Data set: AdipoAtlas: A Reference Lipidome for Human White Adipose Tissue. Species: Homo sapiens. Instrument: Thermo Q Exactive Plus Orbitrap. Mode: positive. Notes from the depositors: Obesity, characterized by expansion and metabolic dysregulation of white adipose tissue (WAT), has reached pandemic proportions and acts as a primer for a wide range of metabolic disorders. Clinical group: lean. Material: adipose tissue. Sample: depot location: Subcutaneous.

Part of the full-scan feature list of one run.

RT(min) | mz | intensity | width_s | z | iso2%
0.63 | 818.723 | 2.7e6 | 8 | 1 | -
0.64 | 482.457 | 1.7e7 | 9 | 1 | 6
0.64 | 309.206 | 8.2e6 | 8 | - | -
0.64 | 464.446 | 7.5e6 | 8 | 1 | -
0.64 | 163.075 | 4.0e6 | 8 | - | -
0.64 | 354.300 | 3.2e6 | 7 | - | -
0.65 | 165.048 | 1.2e7 | 7 | - | -
0.65 | 181.029 | 5.0e6 | 6 | - | -
0.65 | 538.520 | 4.5e6 | 9 | 1 | -
0.65 | 608.525 | 3.3e6 | 8 | 1 | -
0.66 | 205.080 | 1.1e8 | 5 | - | -
0.66 | 876.802 | 2.6e7 | 7 | 1 | -
0.66 | 902.818 | 1.1e7 | 7 | 1 | -
0.66 | 485.476 | 8.3e6 | 9 | - | -
0.66 | 900.802 | 6.8e6 | 7 | - | -
0.66 | 211.110 | 4.9e6 | 8 | - | -
0.66 | 582.510 | 4.4e6 | 8 | - | -
0.66 | 487.324 | 2.9e6 | 6 | - | -
0.67 | 338.342 | 1.7e8 | 9 | 1 | 2
0.67 | 430.381 | 5.0e7 | 7 | 1 | 6
0.67 | 385.346 | 8.3e6 | 8 | - | -
0.67 | 165.091 | 5.9e6 | 10 | - | -
0.67 | 310.311 | 4.1e6 | 9 | - | -
0.67 | 289.274 | 4.1e6 | 8 | - | -
0.67 | 352.321 | 3.5e6 | 9 | - | -
0.67 | 306.300 | 3.5e6 | 8 | - | -
0.67 | 518.457 | 3.0e6 | 9 | 1 | -
0.67 | 414.322 | 2.9e6 | 8 | - | -
0.68 | 415.212 | 5.7e7 | 8 | 1 | 4
0.68 | 432.238 | 5.0e7 | 8 | 1 | -
0.68 | 336.326 | 6.2e6 | 9 | - | -
0.68 | 299.121 | 5.6e6 | 9 | 1 | -
0.68 | 324.290 | 4.3e6 | 15 | - | -
0.68 | 150.027 | 4.0e6 | 8 | - | -
0.68 | 219.174 | 3.8e6 | 8 | - | -
0.68 | 378.322 | 3.7e6 | 8 | - | -
0.68 | 233.175 | 3.6e6 | 8 | - | -
0.68 | 494.405 | 3.5e6 | 8 | - | -
0.68 | 867.526 | 3.5e6 | 8 | - | -
0.68 | 333.264 | 3.3e6 | 9 | - | -
0.68 | 289.237 | 2.9e6 | 7 | - | -
0.68 | 225.069 | 2.7e6 | 8 | - | -
0.69 | 860.604 | 6.3e6 | 8 | 1 | 18
0.69 | 247.227 | 5.1e6 | 8 | - | -
0.69 | 227.164 | 3.7e6 | 9 | - | -
0.69 | 164.040 | 3.6e6 | 9 | - | -
0.69 | 319.284 | 3.5e6 | 8 | - | -
0.69 | 275.258 | 3.4e6 | 8 | - | -
0.69 | 280.264 | 3.1e6 | 11 | - | -
0.69 | 291.253 | 2.9e6 | 9 | - | -
0.69 | 277.201 | 2.8e7 | 8 | 1 | 4
0.69 | 350.290 | 8.7e6 | 8 | - | -
0.69 | 227.201 | 5.5e6 | 9 | - | -
0.69 | 308.280 | 4.5e6 | 8 | - | -
0.69 | 240.144 | 4.2e6 | 9 | - | -
0.69 | 183.102 | 3.8e6 | 8 | - | -
0.69 | 219.095 | 3.5e6 | 9 | - | -
0.69 | 221.117 | 2.8e6 | 9 | - | -
0.70 | 294.228 | 3.4e7 | 8 | 1 | -
0.70 | 171.138 | 2.0e7 | 8 | - | -
0.70 | 438.343 | 2.0e7 | 9 | 1 | -
0.70 | 267.172 | 2.0e7 | 9 | 1 | 6
0.70 | 394.317 | 1.6e7 | 9 | 1 | -
0.70 | 224.186 | 1.2e7 | 8 | 1 | -
0.70 | 380.337 | 9.0e6 | 9 | 1 | -
0.70 | 299.183 | 7.3e6 | 6 | - | -
0.70 | 251.185 | 7.2e6 | 10 | 1 | -
0.70 | 301.141 | 7.1e6 | 9 | - | -
0.70 | 422.348 | 6.4e6 | 8 | - | -
0.70 | 675.676 | 6.2e6 | 7 | 1 | -
0.70 | 336.311 | 5.7e6 | 9 | 1 | -
0.70 | 430.244 | 4.8e6 | 9 | - | -
0.70 | 460.269 | 4.6e6 | 8 | 1 | -
0.70 | 443.298 | 4.5e6 | 7 | - | -
0.70 | 377.290 | 3.7e6 | 8 | - | -
0.70 | 249.206 | 3.6e6 | 8 | - | -
0.70 | 466.338 | 3.5e6 | 9 | - | -
0.70 | 346.223 | 3.2e6 | 13 | - | -
0.70 | 599.391 | 3.2e6 | 9 | 1 | -
0.70 | 422.311 | 3.1e6 | 9 | - | -
0.70 | 251.149 | 3.0e6 | 9 | - | -
0.70 | 399.272 | 3.0e6 | 7 | - | -
0.71 | 205.080 | 1.3e8 | 5 | 1 | 5
0.71 | 207.159 | 3.8e7 | 8 | 1 | 7
0.71 | 316.212 | 3.4e7 | 9 | 1 | -
0.71 | 179.092 | 7.5e6 | 8 | - | -
0.71 | 394.353 | 6.7e6 | 8 | 1 | -
0.71 | 350.327 | 5.5e6 | 9 | - | -
0.71 | 366.322 | 4.6e6 | 8 | - | -
0.71 | 726.494 | 3.7e6 | 8 | 1 | -
0.71 | 352.306 | 3.3e6 | 10 | - | -
0.71 | 485.359 | 3.1e6 | 7 | - | -
0.71 | 408.369 | 2.8e6 | 9 | - | -
0.72 | 235.181 | 4.2e7 | 8 | 1 | -
0.72 | 223.118 | 9.8e6 | 9 | 1 | -
0.72 | 179.064 | 9.2e6 | 8 | - | -
0.72 | 275.212 | 8.2e6 | 9 | 1 | -
0.72 | 466.374 | 6.9e6 | 9 | - | -
0.72 | 196.118 | 3.6e6 | 7 | - | -
0.72 | 229.141 | 3.1e6 | 7 | - | -
0.73 | 193.144 | 3.4e6 | 10 | - | -
0.75 | 228.196 | 2.6e7 | 11 | 1 | -
0.75 | 482.369 | 1.8e7 | 10 | 1 | -
0.75 | 424.363 | 9.7e6 | 9 | 1 | -
0.75 | 438.379 | 7.5e6 | 10 | 1 | -
0.75 | 510.401 | 6.2e6 | 10 | 1 | -
0.75 | 410.348 | 6.0e6 | 8 | - | -
0.75 | 214.180 | 3.7e6 | 11 | - | -
0.75 | 294.279 | 3.4e6 | 6 | - | -
0.75 | 264.269 | 2.9e6 | 6 | 1 | -
0.75 | 452.395 | 2.8e6 | 8 | - | -
0.76 | 173.107 | 1.4e7 | 5 | 1 | -
0.76 | 396.332 | 4.4e6 | 9 | - | -
0.77 | 172.072 | 2.3e7 | 6 | 1 | -
0.77 | 312.202 | 1.4e7 | 9 | 1 | -
0.77 | 482.405 | 9.1e6 | 5 | 1 | -
0.77 | 496.421 | 3.5e6 | 5 | 1 | -
0.77 | 295.175 | 2.7e6 | 8 | - | -
0.78 | 312.290 | 1.0e8 | 6 | 1 | 2
0.78 | 298.274 | 1.8e7 | 6 | 1 | 3
0.78 | 526.395 | 1.6e7 | 5 | 1 | 4
0.78 | 468.390 | 9.8e6 | 5 | 1 | -
0.78 | 454.374 | 8.0e6 | 4 | 1 | -
0.78 | 440.358 | 5.6e6 | 5 | 1 | -
0.78 | 554.427 | 4.9e6 | 5 | 1 | -
0.78 | 317.157 | 3.0e6 | 9 | - | -
0.78 | 310.274 | 2.9e6 | 15 | - | -
0.78 | 330.300 | 2.7e6 | 6 | 1 | -
0.79 | 209.138 | 6.5e6 | 8 | 1 | -
0.79 | 546.400 | 3.6e6 | 4 | 1 | -
0.80 | 356.228 | 8.3e6 | 7 | - | -
0.80 | 606.352 | 3.8e6 | 5 | 1 | -
0.80 | 654.442 | 3.0e6 | 13 | 1 | -
0.81 | 570.422 | 1.4e7 | 6 | 1 | 6
0.81 | 644.510 | 1.4e7 | 6 | 1 | 9
0.81 | 512.416 | 8.7e6 | 6 | 1 | -
0.81 | 526.432 | 8.4e6 | 6 | 1 | -
0.81 | 498.400 | 8.0e6 | 6 | 1 | -
0.81 | 598.453 | 5.0e6 | 6 | 1 | -
0.81 | 484.385 | 4.7e6 | 6 | - | -
0.81 | 540.447 | 3.1e6 | 6 | 1 | -
0.81 | 384.322 | 2.9e6 | 6 | 1 | -
0.82 | 698.469 | 3.6e6 | 9 | - | -
0.82 | 159.124 | 3.2e6 | 7 | - | -
0.82 | 151.097 | 4.5e7 | 9 | 1 | -
0.82 | 590.427 | 3.8e6 | 6 | 1 | -
0.83 | 173.079 | 1.2e7 | 9 | 1 | -
0.83 | 168.123 | 9.4e6 | 9 | 1 | -
0.83 | 650.378 | 3.2e6 | 6 | 1 | -
0.83 | 518.457 | 3.1e6 | 7 | - | -
0.84 | 556.442 | 6.2e6 | 7 | 1 | 8
0.84 | 570.458 | 5.9e6 | 7 | 1 | -
0.84 | 642.479 | 3.8e6 | 7 | - | -
0.85 | 240.181 | 6.2e6 | 9 | - | -
0.85 | 270.191 | 4.3e6 | 7 | 1 | -
0.87 | 195.123 | 2.4e8 | 9 | 1 | 1
0.87 | 217.105 | 4.2e7 | 9 | 1 | 1
0.87 | 542.427 | 6.0e6 | 7 | 1 | -
0.87 | 528.411 | 4.3e6 | 6 | 1 | -
0.88 | 196.126 | 2.2e7 | 9 | 1 | -
0.88 | 212.149 | 1.5e7 | 8 | 1 | -
0.88 | 614.448 | 1.4e7 | 7 | 1 | 6
0.88 | 634.453 | 4.0e6 | 5 | 1 | -
0.88 | 279.144 | 2.9e6 | 9 | - | -
0.88 | 218.129 | 2.8e6 | 7 | - | -
0.88 | 293.091 | 2.7e6 | 9 | 1 | -
0.89 | 177.112 | 3.1e6 | 10 | - | -
0.89 | 658.474 | 1.2e7 | 7 | 1 | -
0.89 | 326.086 | 6.0e6 | 7 | - | -
0.89 | 742.495 | 5.4e6 | 10 | 1 | 11
0.89 | 614.484 | 5.3e6 | 7 | 1 | -
0.89 | 600.469 | 5.2e6 | 7 | 1 | -
0.89 | 686.505 | 4.5e6 | 6 | 1 | -
0.89 | 289.293 | 3.9e6 | 12 | - | -
0.90 | 373.226 | 2.9e6 | 6 | - | -
0.93 | 572.437 | 3.5e6 | 7 | 1 | -
0.94 | 288.290 | 2.0e7 | 11 | - | -
0.94 | 372.223 | 1.8e7 | 7 | - | -
0.94 | 348.211 | 7.6e6 | 13 | 1 | -
0.94 | 786.521 | 5.9e6 | 10 | 1 | 10
0.94 | 586.453 | 5.0e6 | 6 | 1 | -
0.94 | 232.108 | 4.6e6 | 8 | 1 | -
0.94 | 730.531 | 4.4e6 | 7 | 1 | 10
0.94 | 323.170 | 3.6e6 | 13 | 1 | -
0.94 | 268.176 | 3.6e6 | 8 | 1 | -
0.94 | 358.188 | 3.5e6 | 8 | 1 | -
0.94 | 644.495 | 3.4e6 | 7 | 1 | -
0.94 | 658.510 | 3.4e6 | 7 | 1 | -
0.94 | 678.479 | 3.2e6 | 6 | 1 | -
0.94 | 314.217 | 3.0e6 | 9 | 1 | -
0.95 | 261.131 | 2.8e7 | 9 | 1 | -
0.95 | 702.500 | 9.7e6 | 8 | - | -
0.95 | 284.207 | 5.6e6 | 9 | 1 | -
0.95 | 277.105 | 2.9e6 | 8 | - | -
0.97 | 239.149 | 1.6e8 | 10 | 1 | 1
0.98 | 703.504 | 3.5e6 | 8 | 1 | -
0.99 | 256.176 | 7.3e7 | 10 | 1 | -
0.99 | 424.291 | 3.3e6 | 13 | - | -
1.01 | 416.249 | 1.0e7 | 7 | 1 | 2
1.01 | 774.558 | 3.3e6 | 8 | 1 | -
